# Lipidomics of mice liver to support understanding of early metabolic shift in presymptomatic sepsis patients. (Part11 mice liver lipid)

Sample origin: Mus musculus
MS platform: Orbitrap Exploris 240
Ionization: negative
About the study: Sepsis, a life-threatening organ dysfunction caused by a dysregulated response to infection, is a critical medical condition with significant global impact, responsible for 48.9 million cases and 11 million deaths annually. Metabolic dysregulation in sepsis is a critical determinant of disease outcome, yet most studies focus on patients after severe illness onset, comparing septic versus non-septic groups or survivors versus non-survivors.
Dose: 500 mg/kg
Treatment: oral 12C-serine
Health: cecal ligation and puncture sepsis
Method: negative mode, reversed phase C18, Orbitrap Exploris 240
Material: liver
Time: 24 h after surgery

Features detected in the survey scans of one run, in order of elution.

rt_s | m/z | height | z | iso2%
32 | 257.819 | 4.1e5 | - | -
32 | 207.837 | 3.6e5 | - | -
32 | 205.840 | 3.6e5 | - | -
32 | 269.933 | 1.5e5 | - | -
32 | 209.834 | 1.3e5 | - | -
32 | 259.816 | 1.3e5 | - | -
32 | 242.851 | 1.2e5 | - | -
32 | 244.895 | 1.1e5 | - | -
32 | 223.927 | 9.4e4 | - | -
32 | 492.109 | 8.4e4 | - | -
32 | 299.866 | 8.4e4 | - | -
32 | 223.839 | 8.2e4 | - | -
32 | 208.936 | 7.7e4 | - | -
32 | 494.106 | 7.1e4 | - | -
33 | 219.950 | 1.4e5 | - | -
34 | 267.074 | 1.1e5 | - | -
34 | 222.856 | 7.1e4 | - | -
34 | 368.889 | 6.6e4 | - | -
34 | 310.931 | 3.4e5 | - | -
34 | 394.891 | 3.3e5 | - | -
34 | 294.953 | 2.5e5 | 1 | 13
34 | 264.934 | 2.4e5 | - | -
34 | 316.948 | 2.3e5 | - | -
34 | 332.922 | 1.9e5 | - | -
34 | 530.866 | 1.7e5 | - | -
34 | 362.941 | 1.7e5 | 1 | 15
34 | 462.879 | 1.6e5 | - | -
34 | 546.840 | 1.5e5 | - | -
34 | 614.827 | 1.4e5 | - | -
34 | 682.814 | 1.3e5 | - | -
34 | 698.789 | 1.2e5 | - | -
34 | 446.905 | 1.2e5 | - | -
34 | 598.853 | 1.2e5 | - | -
34 | 468.896 | 1.1e5 | - | -
34 | 514.892 | 1.1e5 | - | -
34 | 348.895 | 1.0e5 | - | -
34 | 484.870 | 9.9e4 | - | -
34 | 400.909 | 9.7e4 | - | -
34 | 243.062 | 9.6e4 | - | -
34 | 766.776 | 9.5e4 | - | -
